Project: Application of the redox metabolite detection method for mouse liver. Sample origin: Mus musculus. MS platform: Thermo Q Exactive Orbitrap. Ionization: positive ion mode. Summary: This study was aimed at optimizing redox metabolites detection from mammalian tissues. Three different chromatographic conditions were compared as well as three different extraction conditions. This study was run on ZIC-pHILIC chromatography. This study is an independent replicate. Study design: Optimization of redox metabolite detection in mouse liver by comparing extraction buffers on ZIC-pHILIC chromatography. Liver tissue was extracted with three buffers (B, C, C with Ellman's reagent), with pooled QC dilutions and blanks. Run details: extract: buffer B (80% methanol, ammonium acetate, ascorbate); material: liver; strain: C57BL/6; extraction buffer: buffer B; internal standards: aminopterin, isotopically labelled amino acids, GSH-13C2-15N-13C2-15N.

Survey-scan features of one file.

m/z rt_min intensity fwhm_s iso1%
163.079 12.24 1.9e4 13 -
142.948 12.28 1.7e5 103 -
164.067 12.28 1.1e5 439 -
178.036 12.28 4.0e4 187 -
550.217 12.28 2.9e4 55 -
220.182 12.28 2.7e4 39 -
187.133 12.28 2.6e4 59 -
157.122 12.28 2.4e4 15 -
166.108 12.28 2.1e4 13 -
226.936 12.28 1.9e4 11 -
139.018 12.31 2.1e5 79 -
164.930 12.31 1.4e5 118 -
204.123 12.31 5.3e4 18 -
208.118 12.31 4.8e4 9 -
180.045 12.31 4.7e4 136 -
758.568 12.31 3.2e4 9 -
309.129 12.31 3.0e4 9 -
424.363 12.31 2.5e4 13 -
195.975 12.31 2.3e4 42 -
164.136 12.31 2.3e4 20 -
394.352 12.31 1.9e4 22 -
239.128 12.31 1.9e4 9 -
265.180 12.35 3.1e4 22 -
142.086 12.35 2.9e4 88 -
139.075 12.35 2.7e4 13 -
127.112 12.35 2.5e4 15 -
226.097 12.35 2.4e4 20 -
357.283 12.35 2.4e4 33 -
685.202 12.35 2.3e4 15 -
223.955 12.35 2.1e4 26 -
164.107 12.35 1.9e4 15 -
115.075 12.35 1.9e4 20 -
125.096 12.39 3.1e4 77 -
158.118 12.39 2.3e4 9 -
526.431 12.39 2.2e4 13 -
185.092 12.42 2.9e4 13 -
476.394 12.42 2.5e4 15 -
159.065 12.42 2.1e4 13 -
137.984 12.46 5.2e4 378 -
122.006 12.46 4.6e4 130 -
238.898 12.46 4.5e4 68 -
274.910 12.46 3.3e4 55 -
316.188 12.46 3.2e4 31 -
122.060 12.46 3.0e4 18 -
125.038 12.46 2.8e4 9 -
185.117 12.46 2.8e4 26 -
141.066 12.46 2.7e4 35 -
166.086 12.46 2.6e4 20 -
137.082 12.46 2.5e4 9 -
251.070 12.46 2.5e4 18 -
116.107 12.46 2.4e4 24 -
340.267 12.46 2.4e4 11 -
220.133 12.46 2.3e4 20 -
435.300 12.46 2.2e4 9 -
358.980 12.46 2.2e4 13 -
237.170 12.46 2.0e4 11 -
123.080 12.46 1.9e4 13 -
287.221 12.49 3.7e4 61 -
127.075 12.49 2.8e4 83 -
405.300 12.49 2.7e4 13 -
157.134 12.49 2.6e4 33 -
135.081 12.49 2.4e4 28 -
234.134 12.49 1.9e4 11 -
239.932 12.57 4.5e4 120 -
226.904 12.57 3.2e4 42 -
157.122 12.57 2.6e4 26 -
274.944 12.57 2.3e4 13 -
118.069 12.57 2.2e4 9 -
220.178 12.57 2.0e4 18 -
340.882 12.57 2.0e4 9 -
211.952 12.57 2.0e4 28 -
122.096 12.57 1.9e4 35 -
212.986 12.60 2.8e4 31 -
148.025 12.60 2.6e4 26 -
107.070 12.60 2.5e4 13 -
685.201 12.60 2.2e4 15 -
238.180 12.60 1.9e4 28 -
181.122 12.60 1.9e4 11 -
304.937 12.64 2.4e4 44 -
170.118 12.64 2.3e4 15 -
219.983 12.64 2.2e4 22 -
169.086 12.64 2.1e4 11 -
306.075 12.68 5.2e4 13 -
115.112 12.68 3.4e4 42 -
214.180 12.68 3.2e4 18 -
165.114 12.68 3.1e4 22 -
211.169 12.68 3.1e4 35 -
178.123 12.68 2.6e4 26 -
557.246 12.68 2.5e4 9 -
221.139 12.68 2.2e4 9 -
206.067 12.71 3.1e4 74 -
280.105 12.71 2.7e4 42 -
265.180 12.71 2.6e4 13 -
178.131 12.71 2.3e4 9 -
403.305 12.75 3.5e4 9 -
168.123 12.75 3.3e4 26 -
139.075 12.75 2.6e4 33 -
157.029 12.75 2.3e4 18 -
251.047 12.75 2.3e4 81 -
620.436 12.79 3.4e4 33 -
